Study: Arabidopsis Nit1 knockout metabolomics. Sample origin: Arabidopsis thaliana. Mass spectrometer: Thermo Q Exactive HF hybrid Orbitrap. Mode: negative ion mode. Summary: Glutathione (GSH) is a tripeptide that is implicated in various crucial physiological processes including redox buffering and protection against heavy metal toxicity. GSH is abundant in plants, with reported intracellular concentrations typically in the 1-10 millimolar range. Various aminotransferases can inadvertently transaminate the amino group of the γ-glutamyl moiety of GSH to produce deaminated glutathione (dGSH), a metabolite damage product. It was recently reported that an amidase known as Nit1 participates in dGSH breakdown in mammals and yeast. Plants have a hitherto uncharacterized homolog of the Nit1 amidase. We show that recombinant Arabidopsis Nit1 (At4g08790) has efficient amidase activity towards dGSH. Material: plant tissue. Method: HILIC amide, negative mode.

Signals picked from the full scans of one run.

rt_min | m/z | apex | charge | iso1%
1.36 | 214.1445 | 2.1e6 | - | -
1.36 | 173.0812 | 1.0e6 | - | -
1.36 | 319.0858 | 8.2e5 | - | -
1.36 | 182.0452 | 7.2e5 | - | -
1.36 | 132.8668 | 7.0e5 | - | -
1.36 | 305.1066 | 4.4e5 | - | -
1.36 | 190.0539 | 3.6e5 | - | -
1.36 | 155.0341 | 2.9e5 | - | -
1.36 | 125.0346 | 2.6e5 | - | -
1.36 | 241.1081 | 2.4e5 | - | -
1.36 | 178.0172 | 3.1e6 | - | -
1.36 | 279.0909 | 3.1e6 | 1 | 11
1.36 | 177.0397 | 2.5e6 | 1 | 7
1.36 | 88.9690 | 2.2e6 | - | -
1.36 | 115.0753 | 1.0e6 | - | -
1.36 | 159.0654 | 8.9e5 | - | -
1.36 | 152.9951 | 7.8e5 | - | -
1.36 | 126.9039 | 7.0e5 | - | -
1.36 | 295.1223 | 6.9e5 | - | -
1.36 | 112.9981 | 6.5e5 | - | -
1.36 | 95.9510 | 3.9e5 | - | -
1.36 | 166.0501 | 3.3e5 | - | -
1.36 | 125.0233 | 2.6e5 | - | -
1.36 | 154.9976 | 2.6e5 | - | -
1.36 | 215.0921 | 2.4e5 | - | -
1.37 | 173.0084 | 3.4e6 | 1 | 7
1.37 | 200.0196 | 2.8e6 | 1 | 9
1.37 | 283.9817 | 2.0e6 | - | -
1.37 | 117.0182 | 1.6e6 | - | -
1.37 | 207.0117 | 1.6e6 | - | -
1.37 | 237.9938 | 1.3e6 | - | -
1.37 | 313.0568 | 1.2e6 | - | -
1.37 | 153.0660 | 1.2e6 | - | -
1.37 | 99.0076 | 1.1e6 | - | -
1.37 | 314.0133 | 1.0e6 | - | -
1.37 | 185.0272 | 8.2e5 | - | -
1.37 | 72.9918 | 7.9e5 | - | -
1.37 | 217.0616 | 7.3e5 | - | -
1.37 | 128.0091 | 5.8e5 | - | -
1.37 | 145.0133 | 4.8e5 | - | -
1.37 | 240.0192 | 4.6e5 | - | -
1.37 | 111.0076 | 4.1e5 | - | -
1.37 | 142.9976 | 3.6e5 | - | -
1.37 | 112.9868 | 3.1e5 | - | -
1.37 | 253.0467 | 2.8e5 | - | -
1.37 | 235.0724 | 2.3e5 | - | -
1.38 | 340.0595 | 3.6e6 | 1 | 16
1.38 | 429.1041 | 2.9e6 | - | -
1.38 | 304.0829 | 2.7e6 | 1 | 14
1.38 | 419.0756 | 2.5e6 | - | -
1.38 | 115.0025 | 2.5e6 | - | -
1.38 | 446.0945 | 2.3e6 | 1 | 19
1.38 | 389.1246 | 2.1e6 | - | -
1.38 | 288.9995 | 1.8e6 | - | -
1.38 | 419.1352 | 1.8e6 | 1 | 23
1.38 | 383.0987 | 1.6e6 | - | -
1.38 | 210.0083 | 1.3e6 | - | -
1.38 | 388.0445 | 9.2e5 | - | -
1.38 | 116.0494 | 8.4e5 | - | -
1.38 | 373.0206 | 8.2e5 | - | -
1.38 | 281.1396 | 7.7e5 | - | -
1.38 | 421.0721 | 7.4e5 | - | -
1.38 | 297.1379 | 5.6e5 | - | -
1.38 | 157.0134 | 4.3e5 | - | -
1.38 | 299.0412 | 4.2e5 | - | -
1.38 | 300.9962 | 2.8e5 | - | -
1.38 | 207.0506 | 2.2e6 | 1 | 7
1.38 | 172.0972 | 6.7e5 | - | -
1.38 | 161.0447 | 6.5e5 | - | -
1.38 | 143.0340 | 5.4e5 | - | -
1.38 | 197.0217 | 5.0e5 | - | -
1.39 | 128.9819 | 1.8e6 | 1 | 5
1.39 | 274.9839 | 1.4e6 | - | -
1.39 | 187.8604 | 1.2e6 | - | -
1.39 | 189.8574 | 8.2e5 | - | -
1.39 | 214.8796 | 6.0e5 | - | -
1.39 | 179.0455 | 5.2e5 | - | -
1.39 | 621.4382 | 4.0e5 | 1 | 39
1.39 | 144.0292 | 4.0e5 | - | -
1.39 | 382.1292 | 2.8e5 | - | -
1.39 | 251.0409 | 2.7e5 | - | -
1.39 | 224.0410 | 2.6e5 | - | -
1.39 | 204.0509 | 2.6e5 | - | -
1.39 | 268.0313 | 2.5e5 | - | -
1.39 | 128.9585 | 2.4e5 | - | -
1.40 | 308.0625 | 2.1e6 | 1 | 10
1.40 | 281.0435 | 1.5e6 | 1 | 11
1.40 | 197.8074 | 1.4e6 | - | -
1.40 | 245.0303 | 1.2e6 | 1 | 11
1.40 | 195.8104 | 1.1e6 | - | -
1.40 | 160.8411 | 8.6e5 | 1 | 3
1.40 | 199.8045 | 6.8e5 | - | -
1.40 | 308.0262 | 6.6e5 | - | -
1.40 | 190.9279 | 6.3e5 | - | -
1.40 | 146.9650 | 5.7e5 | - | -
1.40 | 320.0625 | 3.3e5 | 1 | 13
1.40 | 164.8353 | 3.2e5 | - | -
1.40 | 185.0449 | 2.9e5 | - | -
1.40 | 359.1252 | 2.5e5 | - | -
1.41 | 132.8668 | 1.0e6 | - | -
1.41 | 116.9274 | 6.0e5 | - | -
1.42 | 654.1689 | 5.8e5 | 1 | 32
1.42 | 254.9817 | 2.0e6 | 1 | 7
1.42 | 418.0996 | 1.1e6 | 1 | 16
1.42 | 231.9315 | 7.6e5 | - | -
1.42 | 295.0824 | 4.6e5 | 1 | 19
1.42 | 73.0282 | 3.8e5 | - | -
1.42 | 65.6862 | 2.5e5 | - | -
1.43 | 101.0232 | 1.0e6 | 1 | 5
1.43 | 401.1093 | 3.8e5 | 1 | 20
1.43 | 281.0072 | 2.6e5 | - | -
1.44 | 98.0235 | 9.3e5 | - | -
1.44 | 391.0806 | 6.6e5 | 1 | 17
1.44 | 111.0076 | 5.4e5 | 1 | 6
1.45 | 165.0219 | 5.0e5 | 1 | 6
1.47 | 144.9225 | 8.3e5 | - | -
1.47 | 116.9274 | 7.9e5 | - | -
1.47 | 82.9528 | 6.6e5 | - | -
1.47 | 134.8936 | 2.9e5 | - | -
1.47 | 236.0047 | 2.4e5 | 1 | 11
1.47 | 279.0108 | 2.4e5 | - | -
1.48 | 155.0340 | 2.3e6 | - | -
1.48 | 142.9976 | 1.8e6 | 1 | 5
1.48 | 173.0084 | 1.4e6 | 1 | 8
1.48 | 277.1229 | 7.7e5 | 1 | 11
1.48 | 340.1186 | 4.0e5 | 1 | 12
1.48 | 251.9917 | 3.3e5 | 1 | 9
1.48 | 113.0233 | 2.3e5 | - | -
1.49 | 61.9870 | 3.1e6 | - | -
1.49 | 100.9324 | 2.9e6 | - | -
1.49 | 157.0497 | 7.7e5 | 1 | 9
1.49 | 115.9196 | 7.1e5 | - | -
1.49 | 313.0998 | 5.2e5 | 1 | 11
1.49 | 239.0309 | 4.8e5 | 1 | 9
1.49 | 101.9326 | 3.3e5 | - | -
1.49 | 216.0146 | 2.7e5 | - | -
1.50 | 257.8193 | 5.4e5 | - | -
1.50 | 255.8223 | 5.3e5 | - | -
1.50 | 329.0517 | 4.3e5 | 1 | 18
1.50 | 138.0550 | 3.6e5 | 1 | 7
1.50 | 133.0132 | 3.0e5 | 1 | 7
1.50 | 117.0546 | 3.7e6 | 1 | 6
1.52 | 126.9518 | 2.5e5 | - | -
1.52 | 221.0664 | 2.3e5 | 1 | 11
1.53 | 165.0185 | 3.1e5 | - | -
1.54 | 133.0132 | 3.0e5 | - | -
1.54 | 61.9870 | 3.2e6 | - | -
1.54 | 178.0359 | 2.5e6 | 1 | 6
1.54 | 99.0439 | 7.2e5 | 1 | 5
1.54 | 173.0812 | 6.3e5 | 1 | 8
1.54 | 115.9196 | 5.6e5 | - | -
1.54 | 143.0340 | 3.8e5 | 1 | 10
1.55 | 137.0234 | 8.2e5 | 1 | 8
1.56 | 144.0445 | 9.0e5 | 1 | 6
1.56 | 741.4732 | 6.4e5 | 1 | 43
1.56 | 743.4885 | 5.4e5 | 1 | 48
1.57 | 145.0498 | 3.9e5 | - | -
1.58 | 139.0503 | 1.1e6 | 1 | 6
1.58 | 173.0196 | 6.0e5 | 1 | 7
1.58 | 115.0025 | 2.3e6 | - | -
1.58 | 129.0182 | 1.1e6 | - | -
1.58 | 210.0083 | 3.7e5 | - | -
1.59 | 161.0447 | 1.0e6 | 1 | 6
1.59 | 197.0217 | 4.0e5 | - | -
1.61 | 164.0201 | 5.9e5 | - | -
1.61 | 115.9196 | 5.3e5 | - | -
1.62 | 82.9529 | 3.1e6 | - | -
1.62 | 72.9918 | 3.9e5 | - | -
1.62 | 128.9585 | 2.6e5 | - | -
1.62 | 100.0028 | 2.6e5 | - | -
1.63 | 128.0342 | 2.1e6 | - | -
1.63 | 226.0034 | 3.6e5 | 1 | 8
1.63 | 315.0296 | 3.3e5 | 1 | 30
1.64 | 184.0609 | 3.1e6 | 1 | 8
1.64 | 83.0238 | 8.3e5 | - | -
1.64 | 186.1130 | 5.7e5 | 1 | 10
1.64 | 133.0132 | 3.7e5 | - | -
1.64 | 82.9529 | 3.5e6 | - | -
1.64 | 129.0183 | 1.4e6 | - | -
1.64 | 84.9499 | 1.4e6 | - | -
1.64 | 89.0232 | 3.1e5 | - | -
1.66 | 134.8642 | 2.0e6 | - | -
1.66 | 71.0125 | 7.3e5 | 1 | 4
1.66 | 285.0190 | 3.5e5 | 1 | 9
1.67 | 73.0282 | 3.8e5 | - | -
1.67 | 178.0173 | 3.3e5 | - | -
1.67 | 128.9585 | 2.6e5 | - | -
1.68 | 169.8332 | 8.1e5 | - | -
1.68 | 180.9229 | 5.0e5 | - | -
1.68 | 171.8308 | 4.4e5 | - | -
1.68 | 182.9207 | 3.4e5 | - | -
1.68 | 136.8619 | 2.1e6 | - | -
1.68 | 159.0654 | 1.5e6 | 1 | 8
1.68 | 232.7637 | 7.5e5 | - | -
1.68 | 167.8359 | 7.5e5 | - | -
1.68 | 98.9056 | 6.3e5 | - | -
1.68 | 234.7613 | 5.2e5 | - | -
1.68 | 230.7661 | 4.4e5 | - | -
1.68 | 155.8732 | 4.1e5 | - | -
1.68 | 138.8591 | 2.6e5 | - | -
1.68 | 223.7981 | 2.5e5 | 1 | 17
1.68 | 100.9039 | 2.5e5 | - | -
1.68 | 123.9010 | 2.3e5 | - | -
1.68 | 157.8712 | 2.3e5 | - | -
1.69 | 175.0241 | 1.4e6 | 1 | 7
1.70 | 137.0346 | 3.5e6 | 1 | 7
1.70 | 61.9870 | 2.6e6 | - | -
1.71 | 61.9870 | 2.9e6 | - | -
1.72 | 267.0280 | 4.9e5 | 1 | 10
1.72 | 93.0446 | 4.9e5 | 1 | 7
1.73 | 196.0246 | 1.0e6 | 1 | 10
1.73 | 288.0550 | 8.4e5 | 1 | 13
1.73 | 116.9274 | 5.7e5 | - | -
1.73 | 152.0344 | 3.2e5 | - | -
1.73 | 165.0297 | 3.0e5 | - | -
1.74 | 207.0506 | 1.2e6 | 1 | 9
1.74 | 129.0183 | 8.8e5 | - | -
1.74 | 197.0217 | 3.0e5 | - | -
1.75 | 82.9529 | 6.9e5 | - | -
1.76 | 61.9870 | 3.6e6 | - | -
1.76 | 116.9274 | 5.7e5 | - | -
1.76 | 101.0232 | 4.4e5 | - | -
1.77 | 297.1379 | 1.2e6 | 1 | 13
1.77 | 320.0778 | 7.1e5 | 1 | 15
1.77 | 144.9225 | 6.0e5 | - | -
1.77 | 171.0114 | 4.8e5 | 1 | 9
1.77 | 260.0566 | 3.5e5 | 1 | 15
1.77 | 179.0554 | 3.4e5 | 1 | 8
1.77 | 173.0448 | 2.7e5 | - | -
1.79 | 389.1247 | 2.7e5 | 1 | 25
1.80 | 159.0290 | 5.5e5 | - | -
1.80 | 162.8382 | 5.8e5 | - | -
1.80 | 323.1351 | 3.1e5 | 1 | 12
1.81 | 171.0655 | 3.8e5 | - | -
1.81 | 419.1353 | 2.3e5 | 1 | 23
1.83 | 161.0447 | 4.3e5 | 1 | 9
1.84 | 197.8074 | 1.2e6 | - | -
1.84 | 237.0615 | 3.5e6 | 1 | 9
1.84 | 227.0326 | 2.9e6 | 1 | 8
1.84 | 159.0290 | 1.6e6 | - | -
1.84 | 191.0555 | 1.6e6 | 1 | 8
1.84 | 99.0076 | 6.1e5 | - | -
1.84 | 257.8193 | 5.8e5 | - | -
1.84 | 111.0076 | 5.6e5 | 1 | 6
1.84 | 141.0183 | 4.1e5 | 1 | 7
1.84 | 208.9855 | 3.5e5 | - | -
1.84 | 142.9976 | 3.3e5 | - | -
1.84 | 241.0717 | 2.9e5 | 1 | 19
1.84 | 164.8353 | 2.3e5 | - | -
1.85 | 129.0183 | 1.6e6 | - | -
1.85 | 223.0358 | 2.9e5 | 1 | 13
1.86 | 110.9568 | 2.5e5 | - | -
1.87 | 255.8223 | 5.6e5 | - | -
1.87 | 127.0026 | 2.5e5 | - | -
1.88 | 255.0278 | 4.1e5 | 1 | 10
1.89 | 159.0290 | 1.7e6 | 1 | 8
1.89 | 162.8382 | 7.5e5 | 1 | 3
1.90 | 128.0342 | 2.2e6 | - | -
1.90 | 101.0232 | 4.3e5 | - | -
1.90 | 89.0232 | 3.5e5 | - | -
1.90 | 128.9585 | 3.2e5 | - | -
1.90 | 166.0502 | 3.1e5 | 1 | 9
1.90 | 551.1780 | 2.9e5 | 1 | 30
1.91 | 110.9746 | 1.5e6 | - | -
1.91 | 165.0185 | 7.7e5 | 1 | 9
1.91 | 121.0284 | 2.4e5 | - | -
1.92 | 183.0059 | 3.4e6 | 1 | 6
1.92 | 299.0905 | 2.6e5 | 1 | 12
1.94 | 187.8604 | 1.1e6 | - | -
1.94 | 189.8575 | 7.2e5 | - | -
1.95 | 309.1194 | 1.3e6 | 1 | 16
1.95 | 415.1978 | 8.6e5 | 1 | 20
1.96 | 214.8796 | 2.5e6 | 1 | 2
1.96 | 168.8862 | 3.9e5 | - | -
1.96 | 224.8267 | 2.8e5 | - | -
1.96 | 222.8296 | 2.6e5 | - | -
1.97 | 432.1877 | 8.5e5 | 1 | 19
1.97 | 248.9218 | 6.1e5 | - | -
1.97 | 294.0470 | 5.8e5 | 1 | 10
1.97 | 236.0047 | 5.1e5 | - | -
1.97 | 221.8744 | 4.4e5 | - | -
1.97 | 134.8936 | 3.7e5 | - | -
1.97 | 223.8722 | 3.0e5 | - | -
1.97 | 388.0745 | 2.7e5 | - | -
1.97 | 324.0575 | 2.7e5 | - | -
1.98 | 364.1154 | 3.6e6 | 1 | 16
1.98 | 210.0252 | 2.2e6 | 1 | 6
1.98 | 301.1195 | 1.7e6 | 1 | 20
1.98 | 326.1095 | 1.4e6 | 1 | 12
1.98 | 132.8668 | 9.3e5 | - | -
1.98 | 63.9912 | 9.3e5 | - | -
1.98 | 444.0788 | 2.7e5 | - | -
2.02 | 91.0024 | 1.7e6 | - | -
2.02 | 460.0737 | 4.5e5 | - | -
2.03 | 61.9849 | 2.3e6 | - | -
2.04 | 61.9778 | 3.5e6 | - | -
2.04 | 145.0496 | 7.2e5 | - | -
2.06 | 91.0024 | 1.5e6 | - | -
2.06 | 100.9324 | 1.0e6 | - | -
2.06 | 155.8732 | 2.4e5 | - | -
2.07 | 63.9912 | 3.5e6 | - | -
2.07 | 463.1464 | 2.7e6 | 1 | 21
2.07 | 852.2589 | 1.6e6 | 1 | 40
2.07 | 360.0940 | 1.5e6 | - | -
2.07 | 254.0154 | 5.6e5 | - | -
2.07 | 448.1466 | 4.4e5 | - | -
2.07 | 462.1445 | 3.6e5 | - | -
2.07 | 375.0361 | 3.4e5 | - | -
2.07 | 194.0487 | 2.4e5 | - | -
2.07 | 61.7257 | 2.8e5 | - | -
2.07 | 62.2499 | 2.5e5 | - | -
2.08 | 151.0060 | 5.4e5 | - | -
2.11 | 103.9190 | 3.2e5 | - | -
2.11 | 62.3971 | 2.7e5 | - | -
2.11 | 276.8679 | 2.3e5 | - | -
2.11 | 265.9122 | 9.2e5 | - | -
2.11 | 345.0214 | 7.4e5 | - | -
2.11 | 191.0191 | 5.4e5 | - | -
2.11 | 282.9023 | 5.2e5 | - | -
2.11 | 299.8924 | 4.3e5 | - | -
2.11 | 448.1102 | 4.0e5 | - | -
2.11 | 415.1980 | 3.3e5 | - | -
2.11 | 282.0469 | 2.7e5 | - | -
2.11 | 369.0941 | 2.7e5 | - | -
2.11 | 120.0340 | 2.5e5 | - | -
2.13 | 124.9829 | 9.0e5 | - | -
2.14 | 239.0924 | 4.2e5 | - | -
2.15 | 430.1721 | 1.6e6 | 1 | 18
2.15 | 446.1671 | 8.8e5 | 1 | 34
2.15 | 398.1096 | 3.4e5 | - | -
2.17 | 446.1308 | 9.2e5 | - | -
2.17 | 61.3948 | 8.4e5 | - | -
2.17 | 62.5878 | 7.4e5 | - | -
2.17 | 306.0103 | 2.9e5 | - | -
2.19 | 431.1925 | 3.6e6 | - | -
2.19 | 147.0289 | 2.2e6 | - | -
2.19 | 112.0454 | 1.4e6 | - | -
2.19 | 112.0479 | 7.7e5 | - | -
2.19 | 112.2965 | 3.2e5 | - | -
2.20 | 61.9844 | 3.4e6 | - | -
2.20 | 89.0231 | 5.4e5 | - | -
2.20 | 101.0232 | 3.6e5 | - | -
2.20 | 329.0879 | 3.1e5 | - | -
2.21 | 163.8812 | 3.1e5 | - | -
2.22 | 61.3957 | 7.5e5 | - | -
2.23 | 159.8859 | 2.9e6 | - | -
2.23 | 346.0781 | 3.2e6 | 1 | 20
2.23 | 248.8936 | 3.0e6 | - | -
2.23 | 188.9034 | 1.7e6 | - | -
2.23 | 161.8838 | 1.4e6 | - | -
2.23 | 250.8918 | 1.4e6 | - | -
2.23 | 383.0736 | 3.9e5 | - | -
2.24 | 587.2469 | 2.0e6 | 1 | 27
2.24 | 359.0784 | 1.1e6 | - | -
2.24 | 448.3605 | 3.7e5 | - | -
2.24 | 173.0083 | 3.4e5 | - | -
2.25 | 61.3967 | 6.6e5 | - | -
2.26 | 61.5799 | 6.7e5 | - | -
2.27 | 87.0075 | 7.2e5 | - | -
2.27 | 164.9372 | 4.5e5 | - | -
2.27 | 434.1934 | 3.4e5 | - | -
2.27 | 174.0400 | 1.6e6 | - | -
2.28 | 61.3978 | 9.4e5 | - | -
2.28 | 62.5841 | 9.0e5 | - | -
2.29 | 61.5808 | 7.3e5 | - | -
2.29 | 62.3973 | 7.1e5 | - | -
2.29 | 410.1673 | 6.1e5 | - | -
2.31 | 326.1094 | 4.4e5 | - | -
2.31 | 159.9182 | 2.3e5 | - | -
2.32 | 265.9122 | 1.2e6 | - | -
2.32 | 237.0363 | 7.5e5 | - | -
2.32 | 446.1672 | 7.4e5 | - | -
2.32 | 282.9023 | 5.8e5 | - | -
2.32 | 84.0078 | 5.0e5 | - | -
2.32 | 247.8925 | 4.9e5 | - | -
2.32 | 364.1155 | 3.9e5 | - | -
2.33 | 124.9829 | 1.8e6 | - | -
2.33 | 263.0159 | 1.3e6 | - | -
2.33 | 448.1101 | 1.2e6 | - | -
2.33 | 254.0154 | 5.2e5 | - | -
2.35 | 288.0550 | 6.8e5 | - | -
2.35 | 381.0831 | 3.8e5 | - | -
2.36 | 444.0787 | 3.8e5 | - | -
2.36 | 351.0509 | 4.7e5 | - | -
2.37 | 61.3995 | 8.6e5 | - | -
2.37 | 500.1413 | 2.4e5 | - | -
2.39 | 304.0789 | 1.3e6 | - | -
2.39 | 247.8925 | 2.4e5 | - | -
2.39 | 293.1669 | 5.0e5 | - | -
2.41 | 424.1366 | 1.1e6 | - | -
2.41 | 115.9196 | 5.7e5 | - | -
2.43 | 62.2499 | 7.1e5 | - | -
2.43 | 61.7257 | 6.9e5 | - | -
2.43 | 61.4008 | 5.0e5 | - | -
2.45 | 399.1048 | 9.0e5 | - | -
2.45 | 360.0939 | 2.6e5 | - | -
2.45 | 308.0092 | 6.1e5 | - | -
2.47 | 103.9190 | 8.8e5 | - | -
2.47 | 115.9196 | 6.4e5 | - | -
2.47 | 269.9066 | 2.2e6 | - | -
